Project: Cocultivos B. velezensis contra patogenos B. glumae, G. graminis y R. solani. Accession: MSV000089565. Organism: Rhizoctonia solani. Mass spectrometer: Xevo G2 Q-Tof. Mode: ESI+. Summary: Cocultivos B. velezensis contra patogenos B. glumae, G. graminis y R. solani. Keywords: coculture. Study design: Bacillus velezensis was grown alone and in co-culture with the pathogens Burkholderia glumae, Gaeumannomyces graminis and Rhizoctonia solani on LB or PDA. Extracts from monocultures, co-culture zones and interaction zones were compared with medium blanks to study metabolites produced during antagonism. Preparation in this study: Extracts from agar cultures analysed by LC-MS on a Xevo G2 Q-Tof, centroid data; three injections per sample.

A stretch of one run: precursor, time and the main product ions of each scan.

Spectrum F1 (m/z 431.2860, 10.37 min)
431.287, int 1000 / 287.169, int 369 / 288.173, int 57 / 149.026, int 51
91.058, int 23 / 229.130, int 18 / 302.065, int 14 / 266.095, int 13
286.035, int 10 / 274.072, int 9 / 198.043, int 8 / 252.074, int 8

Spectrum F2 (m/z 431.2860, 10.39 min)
431.286, int 1000 / 287.169, int 468 / 149.027, int 231 / 288.173, int 55
302.060, int 52 / 274.071, int 45 / 266.091, int 43 / 252.077, int 37
300.047, int 36 / 286.033, int 35 / 229.125, int 27 / 238.091, int 22
91.057, int 21 / 330.102, int 13 / 288.035, int 12 / 274.036, int 12
301.052, int 12 / 172.060, int 11 / 303.070, int 11 / 150.029, int 10
121.033, int 10

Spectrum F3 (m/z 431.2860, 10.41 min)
431.286, int 1000 / 149.028, int 538 / 287.168, int 468 / 266.084, int 148
300.052, int 127 / 302.063, int 118 / 274.070, int 91 / 286.037, int 64
252.071, int 63 / 301.053, int 61 / 288.170, int 52 / 91.058, int 42
239.062, int 31 / 224.064, int 30 / 284.056, int 30 / 288.032, int 29
121.029, int 28 / 229.131, int 27 / 276.066, int 27 / 142.075, int 27
274.032, int 27 / 201.159, int 24 / 150.031, int 20 / 198.031, int 18
156.026, int 18 / 242.039, int 18 / 287.038, int 16 / 314.002, int 15
120.982, int 15 / 268.102, int 15 / 276.032, int 15 / 119.075, int 14
138.994, int 13 / 286.013, int 13 / 171.054, int 13 / 103.062, int 12

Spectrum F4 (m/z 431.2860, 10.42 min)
431.287, int 1000 / 149.028, int 807 / 287.168, int 426 / 300.048, int 208
302.059, int 198 / 266.091, int 166 / 274.071, int 130 / 288.176, int 119
286.033, int 104 / 267.096, int 75 / 301.061, int 71 / 150.033, int 65
252.081, int 62 / 238.088, int 57 / 288.035, int 55 / 239.100, int 51
198.037, int 48 / 229.123, int 46 / 252.065, int 44 / 120.979, int 39
171.048, int 39 / 172.057, int 39 / 330.103, int 35 / 249.088, int 33
137.092, int 29 / 258.025, int 29 / 274.036, int 29 / 221.068, int 26
274.024, int 26 / 275.075, int 26 / 303.061, int 26 / 236.260, int 26
304.061, int 25 / 268.041, int 25 / 238.100, int 23 / 268.090, int 23

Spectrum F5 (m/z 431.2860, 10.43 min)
431.285, int 1000 / 149.028, int 958 / 287.169, int 440 / 302.061, int 171
258.041, int 167 / 287.034, int 157 / 266.084, int 142 / 288.174, int 134
274.070, int 130 / 300.051, int 130 / 301.057, int 119 / 252.070, int 105
172.056, int 94 / 206.098, int 81 / 248.079, int 76 / 171.042, int 64
121.032, int 61 / 238.075, int 61 / 238.098, int 59 / 273.030, int 55
330.094, int 51 / 138.988, int 50 / 286.034, int 50 / 91.055, int 49
238.088, int 43 / 242.043, int 39 / 304.068, int 38 / 200.084, int 36
156.023, int 34 / 274.035, int 34 / 326.969, int 34 / 199.050, int 33
120.979, int 33 / 288.024, int 33 / 150.034, int 31 / 223.106, int 31

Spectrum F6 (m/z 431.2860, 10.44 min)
431.286, int 1000 / 149.028, int 624 / 287.169, int 274 / 274.058, int 144
252.073, int 141 / 266.090, int 137 / 286.030, int 121 / 301.063, int 109
267.089, int 104 / 304.062, int 94 / 330.096, int 87 / 302.073, int 80
302.047, int 69 / 137.090, int 54 / 210.065, int 53 / 326.974, int 49
287.075, int 49 / 288.179, int 48 / 121.034, int 42 / 150.027, int 39
303.059, int 38 / 120.983, int 36 / 274.079, int 36 / 274.031, int 35
207.130, int 33 / 249.085, int 31 / 300.044, int 31 / 91.056, int 28
253.072, int 26 / 233.044, int 26 / 238.083, int 26 / 239.094, int 25
160.126, int 25 / 247.141, int 25 / 248.075, int 25 / 389.288, int 23

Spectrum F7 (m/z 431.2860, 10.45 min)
431.287, int 1000 / 149.028, int 699 / 287.172, int 447 / 302.053, int 125
303.927, int 119 / 238.090, int 113 / 138.993, int 112 / 258.042, int 110
300.051, int 110 / 286.035, int 91 / 257.025, int 86 / 239.058, int 82
275.073, int 76 / 301.047, int 61 / 121.034, int 59 / 266.088, int 54
274.078, int 53 / 139.996, int 50 / 252.068, int 47 / 155.052, int 44
120.981, int 41 / 143.053, int 40 / 342.225, int 39 / 147.078, int 38
273.027, int 37 / 327.979, int 37 / 172.057, int 36 / 354.071, int 35
327.963, int 34 / 330.075, int 34 / 157.031, int 33 / 261.179, int 33
275.038, int 33 / 287.049, int 31 / 92.954, int 30 / 125.106, int 30

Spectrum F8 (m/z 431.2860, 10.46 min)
431.285, int 1000 / 149.030, int 304 / 266.089, int 212 / 287.175, int 187
252.071, int 148 / 302.063, int 136 / 287.156, int 103 / 326.970, int 94
274.071, int 93 / 300.051, int 88 / 138.999, int 79 / 257.075, int 78
120.981, int 72 / 200.150, int 72 / 121.033, int 69 / 238.096, int 69
138.986, int 68 / 159.117, int 66 / 186.133, int 60 / 286.032, int 60
404.232, int 55 / 121.979, int 51 / 332.811, int 47 / 237.073, int 44
319.053, int 44 / 87.046, int 43 / 93.076, int 43 / 150.037, int 43
224.071, int 41 / 138.991, int 39 / 139.990, int 38 / 247.139, int 37
403.173, int 37 / 91.061, int 36 / 204.081, int 36 / 139.119, int 34

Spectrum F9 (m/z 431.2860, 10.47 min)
149.030, int 1000 / 287.176, int 841 / 357.247, int 331 / 271.169, int 318
120.984, int 273 / 325.970, int 237 / 138.990, int 225 / 266.093, int 214
238.092, int 212 / 257.067, int 212 / 91.058, int 199 / 220.084, int 189
171.050, int 154 / 174.129, int 141 / 222.050, int 136 / 158.972, int 134
198.134, int 134 / 247.140, int 131 / 105.074, int 129 / 145.105, int 126
227.130, int 121 / 302.072, int 119 / 415.047, int 119 / 252.062, int 116
367.262, int 109 / 157.091, int 99 / 251.136, int 91 / 286.040, int 88
194.084, int 83 / 127.072, int 78 / 139.992, int 76 / 272.699, int 76
150.033, int 73 / 288.051, int 73 / 109.068, int 71 / 253.090, int 71

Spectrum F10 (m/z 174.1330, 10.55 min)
144.085, int 1000 / 130.070, int 589 / 117.063, int 515 / 91.058, int 511
127.058, int 355 / 158.102, int 289 / 118.067, int 284 / 115.057, int 251
92.062, int 242 / 77.044, int 209 / 145.079, int 171 / 132.087, int 157
142.077, int 157 / 103.060, int 124 / 106.072, int 119 / 100.119, int 115
129.051, int 115 / 131.083, int 112 / 89.042, int 110 / 143.076, int 107
131.074, int 104 / 116.064, int 103 / 159.115, int 100 / 90.052, int 91
108.071, int 89 / 174.133, int 81 / 128.056, int 72 / 145.086, int 72
119.074, int 70 / 128.068, int 57 / 159.104, int 56 / 104.061, int 47
146.097, int 42 / 65.041, int 39 / 152.874, int 39 / 79.990, int 37

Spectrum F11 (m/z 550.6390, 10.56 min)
550.641, int 1000 / 298.356, int 130 / 299.357, int 31 / 325.094, int 9
462.369, int 7 / 170.165, int 7 / 296.336, int 6 / 468.041, int 6

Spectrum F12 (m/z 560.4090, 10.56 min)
387.289, int 1000 / 388.292, int 262 / 214.164, int 219 / 372.264, int 67
174.131, int 64 / 199.143, int 47 / 357.244, int 47 / 371.259, int 33
215.173, int 23 / 373.266, int 22

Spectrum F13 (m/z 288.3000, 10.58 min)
106.092, int 1000 / 88.079, int 518 / 288.300, int 508 / 70.070, int 303
260.155, int 129 / 158.101, int 125 / 233.131, int 122 / 219.105, int 94
151.130, int 87 / 155.080, int 85 / 172.124, int 85 / 72.049, int 78
270.281, int 71 / 210.108, int 68 / 244.281, int 68 / 175.138, int 64
187.156, int 64 / 271.285, int 64 / 120.085, int 61 / 131.084, int 61
168.997, int 59 / 77.044, int 56 / 156.973, int 56 / 167.070, int 56
207.030, int 56 / 163.010, int 54 / 246.135, int 54 / 107.093, int 52
181.006, int 52

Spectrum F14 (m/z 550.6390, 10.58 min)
550.640, int 1000 / 298.356, int 146 / 299.352, int 44 / 296.341, int 17
338.167, int 12 / 174.132, int 8 / 297.338, int 7 / 441.376, int 6

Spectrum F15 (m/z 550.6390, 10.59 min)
550.641, int 1000 / 298.353, int 135 / 296.335, int 26 / 299.362, int 22
174.137, int 6 / 540.185, int 5 / 351.333, int 5

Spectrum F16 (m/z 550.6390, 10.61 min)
550.642, int 1000 / 298.355, int 126 / 299.358, int 24 / 296.342, int 13
208.144, int 6 / 383.224, int 6

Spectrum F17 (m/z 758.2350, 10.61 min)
281.059, int 1000 / 341.027, int 458 / 147.071, int 388 / 221.092, int 304
282.055, int 267 / 149.050, int 244 / 326.976, int 177 / 207.039, int 142
355.080, int 137 / 342.028, int 123 / 415.046, int 100 / 209.021, int 96
283.059, int 87 / 324.990, int 66 / 265.025, int 59 / 429.098, int 54
327.973, int 54 / 208.038, int 52 / 343.021, int 52 / 148.070, int 51
73.049, int 51 / 222.089, int 50 / 400.991, int 46 / 356.078, int 45
223.082, int 45 / 300.068, int 44 / 267.009, int 39 / 341.095, int 39
465.362, int 34 / 299.072, int 31 / 359.032, int 30 / 219.071, int 26
476.048, int 26 / 268.991, int 25 / 416.046, int 23 / 148.023, int 22

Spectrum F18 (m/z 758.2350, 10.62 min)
281.057, int 1000 / 341.027, int 423 / 147.069, int 386 / 221.092, int 284
149.049, int 195 / 282.058, int 160 / 207.039, int 147 / 267.004, int 145
342.025, int 142 / 326.974, int 119 / 415.043, int 96 / 343.028, int 84
324.993, int 73 / 327.971, int 67 / 355.081, int 59 / 283.059, int 54
209.017, int 53 / 73.048, int 49 / 208.036, int 49 / 356.081, int 48
400.987, int 40 / 225.048, int 38 / 359.032, int 37 / 265.028, int 34
299.066, int 33 / 328.968, int 31 / 268.984, int 27 / 149.069, int 26
300.072, int 26 / 344.028, int 25 / 237.083, int 24 / 460.960, int 22
325.013, int 22 / 430.894, int 22 / 476.009, int 21

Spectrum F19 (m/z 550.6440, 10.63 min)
550.640, int 1000 / 298.355, int 158 / 299.361, int 30 / 296.333, int 13
300.357, int 10 / 297.347, int 7

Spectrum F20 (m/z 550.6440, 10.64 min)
550.641, int 1000 / 298.354, int 167 / 299.359, int 34 / 267.004, int 10
296.339, int 9 / 174.135, int 9 / 410.239, int 8 / 470.287, int 7
355.217, int 7 / 354.123, int 7

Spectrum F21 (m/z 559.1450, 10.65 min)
387.288, int 1000 / 174.132, int 229 / 214.166, int 216 / 388.291, int 198
199.142, int 125 / 559.145, int 124 / 372.263, int 61 / 357.243, int 59
215.170, int 51 / 373.268, int 38 / 262.971, int 29 / 345.106, int 27
144.085, int 24

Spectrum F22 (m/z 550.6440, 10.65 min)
550.641, int 1000 / 298.355, int 143 / 299.353, int 29

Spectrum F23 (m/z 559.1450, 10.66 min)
387.288, int 1000 / 174.133, int 305 / 559.143, int 259 / 214.167, int 219
199.139, int 183 / 388.291, int 171 / 372.262, int 107 / 215.174, int 63
175.135, int 47 / 357.238, int 44 / 371.260, int 33 / 285.065, int 24
389.297, int 24

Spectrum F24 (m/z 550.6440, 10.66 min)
550.641, int 1000 / 298.355, int 180 / 299.358, int 27 / 296.336, int 13
281.058, int 11 / 300.351, int 7 / 223.069, int 6

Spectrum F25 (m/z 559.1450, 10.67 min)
387.288, int 1000 / 214.166, int 306 / 559.146, int 288 / 174.133, int 230
388.292, int 168 / 372.265, int 74 / 199.140, int 65 / 388.315, int 54
357.243, int 48 / 215.174, int 45 / 371.257, int 44 / 175.140, int 37
198.136, int 37 / 355.228, int 30 / 194.144, int 23 / 145.108, int 22
289.173, int 22

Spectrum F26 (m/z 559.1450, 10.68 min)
387.290, int 1000 / 214.164, int 417 / 388.291, int 413 / 174.133, int 371
559.142, int 269 / 372.270, int 170 / 199.141, int 106 / 372.248, int 96
215.173, int 93 / 357.242, int 89 / 175.135, int 40 / 200.139, int 37
198.128, int 35 / 105.074, int 31 / 147.113, int 24 / 116.058, int 23
329.215, int 23 / 379.851, int 23

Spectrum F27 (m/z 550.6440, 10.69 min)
550.641, int 1000 / 298.355, int 158 / 299.359, int 29 / 296.335, int 6

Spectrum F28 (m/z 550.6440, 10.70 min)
550.641, int 1000 / 298.353, int 165 / 299.357, int 26 / 296.338, int 12
312.031, int 8 / 339.255, int 6 / 281.055, int 6 / 485.131, int 5

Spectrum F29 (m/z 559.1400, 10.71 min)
387.291, int 1000 / 174.134, int 785 / 214.163, int 396 / 199.141, int 299
388.292, int 226 / 372.262, int 151 / 371.248, int 95 / 132.085, int 88
215.168, int 55 / 430.342, int 41 / 199.193, int 36 / 357.242, int 31
545.375, int 28 / 353.145, int 25 / 171.109, int 24 / 389.288, int 22
133.096, int 22 / 374.262, int 22 / 373.260, int 20

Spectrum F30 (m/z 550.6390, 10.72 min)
550.640, int 1000 / 298.354, int 191 / 299.359, int 31 / 296.334, int 7
174.128, int 6 / 188.930, int 6 / 265.209, int 5 / 436.273, int 5

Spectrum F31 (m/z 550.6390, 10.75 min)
550.640, int 1000 / 298.353, int 149 / 299.357, int 26 / 287.132, int 9
297.345, int 6 / 296.342, int 5 / 168.000, int 5

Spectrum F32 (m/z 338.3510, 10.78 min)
83.088, int 1000 / 79.058, int 874 / 95.088, int 734 / 97.105, int 703
81.073, int 662 / 107.088, int 561 / 69.074, int 532 / 100.080, int 472
121.108, int 413 / 97.067, int 361 / 111.084, int 361 / 93.075, int 344
109.103, int 340 / 67.057, int 313 / 135.122, int 231 / 96.091, int 212
209.198, int 192 / 114.096, int 183 / 84.094, int 168 / 77.042, int 165
262.884, int 153 / 123.119, int 122 / 72.084, int 115 / 82.079, int 111
105.073, int 109 / 125.098, int 109 / 111.128, int 107 / 285.202, int 93
240.270, int 91 / 153.154, int 83 / 280.304, int 82 / 173.067, int 80
72.048, int 78 / 85.104, int 76 / 137.102, int 68 / 296.334, int 64

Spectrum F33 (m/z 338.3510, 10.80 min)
83.089, int 1000 / 81.074, int 928 / 69.072, int 925 / 97.104, int 903
95.089, int 804 / 93.074, int 735 / 135.120, int 717 / 79.059, int 516
100.080, int 468 / 107.088, int 433 / 97.069, int 423 / 111.085, int 423
121.105, int 393 / 77.043, int 293 / 91.060, int 292 / 67.057, int 285
125.100, int 208 / 114.096, int 204 / 109.105, int 197 / 149.137, int 195
84.090, int 194 / 111.118, int 192 / 98.104, int 173 / 55.058, int 165
86.099, int 165 / 86.064, int 145 / 296.335, int 140 / 145.097, int 117
167.147, int 116 / 139.115, int 90 / 85.105, int 85 / 142.133, int 71
71.085, int 69 / 98.072, int 69 / 105.076, int 68 / 72.080, int 66

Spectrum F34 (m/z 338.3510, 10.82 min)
83.090, int 1000 / 93.073, int 765 / 107.088, int 680 / 97.106, int 667
81.073, int 605 / 95.089, int 573 / 69.074, int 560 / 121.106, int 385
79.058, int 359 / 97.070, int 335 / 86.063, int 321 / 91.058, int 311
109.106, int 296 / 135.121, int 241 / 77.041, int 224 / 100.079, int 214
86.100, int 199 / 111.085, int 186 / 71.087, int 185 / 114.097, int 160
139.114, int 158 / 82.068, int 147 / 100.115, int 142 / 98.105, int 140
149.139, int 130 / 125.098, int 126 / 294.333, int 124 / 111.121, int 116
72.086, int 112 / 114.132, int 104 / 123.120, int 101 / 128.111, int 101
281.046, int 99 / 296.343, int 86 / 67.056, int 85 / 85.070, int 81

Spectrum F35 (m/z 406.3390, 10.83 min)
360.331, int 1000 / 406.336, int 259 / 227.012, int 209 / 165.024, int 146
134.060, int 107 / 361.333, int 96 / 239.178, int 94 / 240.184, int 89
333.224, int 85 / 121.112, int 72 / 282.138, int 72 / 300.191, int 72
184.078, int 70 / 240.768, int 68 / 284.177, int 68 / 149.029, int 65
194.151, int 65 / 274.005, int 65 / 185.102, int 63 / 228.026, int 63
266.179, int 63 / 322.312, int 63 / 339.355, int 63 / 371.259, int 63
357.389, int 61 / 137.138, int 59 / 219.017, int 59 / 336.215, int 59
225.022, int 57 / 332.139, int 57 / 330.717, int 54 / 335.343, int 54
182.095, int 52 / 258.188, int 52 / 341.057, int 52 / 371.157, int 52

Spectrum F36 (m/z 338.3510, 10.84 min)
83.088, int 1000 / 93.075, int 523 / 97.105, int 440 / 95.090, int 413
79.058, int 362 / 109.106, int 350 / 69.073, int 335 / 81.074, int 327
107.090, int 309 / 91.057, int 219 / 121.107, int 209 / 135.120, int 180
100.079, int 162 / 97.067, int 155 / 296.930, int 151 / 114.094, int 132
86.065, int 124 / 111.085, int 123 / 149.136, int 104 / 125.100, int 97
71.089, int 80 / 96.094, int 71 / 83.052, int 62 / 67.058, int 58
77.045, int 55 / 123.122, int 54 / 128.112, int 50 / 205.197, int 48
304.310, int 48 / 122.110, int 47 / 72.085, int 42 / 85.104, int 41
296.349, int 41 / 111.109, int 40 / 94.074, int 39 / 98.106, int 39

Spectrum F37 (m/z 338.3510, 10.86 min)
95.089, int 1000 / 97.105, int 796 / 83.089, int 792 / 81.074, int 720
97.068, int 627 / 69.073, int 620 / 93.075, int 619 / 79.058, int 617
107.090, int 477 / 109.105, int 449 / 121.107, int 406 / 111.085, int 365
100.081, int 323 / 135.121, int 321 / 71.088, int 285 / 77.042, int 240
114.097, int 198 / 84.090, int 180 / 83.053, int 178 / 86.064, int 176
86.101, int 176 / 91.059, int 174 / 125.100, int 161 / 72.084, int 142
67.056, int 117 / 139.113, int 111 / 163.154, int 107 / 149.138, int 89
296.339, int 83 / 184.207, int 76 / 111.119, int 75 / 105.072, int 75
98.111, int 72 / 128.110, int 67 / 80.061, int 65 / 240.270, int 61

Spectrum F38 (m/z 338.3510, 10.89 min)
83.088, int 1000 / 93.074, int 780 / 97.104, int 764 / 95.089, int 732
69.072, int 537 / 81.073, int 526 / 97.069, int 437 / 107.088, int 422
121.103, int 390 / 100.079, int 381 / 109.104, int 378 / 79.058, int 355
111.084, int 318 / 91.056, int 311 / 135.123, int 232 / 67.058, int 219
71.089, int 165 / 77.041, int 165 / 111.121, int 157 / 149.139, int 147
114.096, int 137 / 296.337, int 98 / 82.077, int 93 / 83.054, int 84
86.066, int 75 / 114.134, int 75 / 128.113, int 74 / 158.104, int 74
84.094, int 58 / 86.102, int 58 / 110.102, int 55 / 85.108, int 48
72.083, int 47 / 123.118, int 47 / 163.153, int 47 / 139.117, int 44

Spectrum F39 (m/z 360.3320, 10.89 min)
88.024, int 1000 / 116.055, int 955 / 245.051, int 246 / 158.103, int 224
163.974, int 161 / 59.994, int 142 / 331.225, int 142 / 174.146, int 119
315.187, int 108 / 141.081, int 96 / 148.130, int 96 / 175.135, int 96
145.007, int 86 / 132.088, int 84 / 149.914, int 84 / 245.159, int 73
274.136, int 66 / 136.027, int 61 / 213.063, int 58 / 200.056, int 56
107.090, int 54 / 179.006, int 52 / 179.086, int 51 / 169.099, int 49
118.063, int 47 / 130.995, int 47 / 140.029, int 47 / 141.064, int 47
199.156, int 47 / 288.167, int 47 / 323.105, int 47 / 347.216, int 47
347.260, int 47 / 258.163, int 45 / 81.061, int 44 / 83.092, int 44

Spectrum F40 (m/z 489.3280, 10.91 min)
489.330, int 1000 / 345.212, int 485 / 287.169, int 94 / 346.216, int 67
295.158, int 34 / 323.153, int 21 / 341.158, int 20 / 303.164, int 17
297.156, int 15 / 288.173, int 13 / 116.055, int 11 / 293.142, int 11
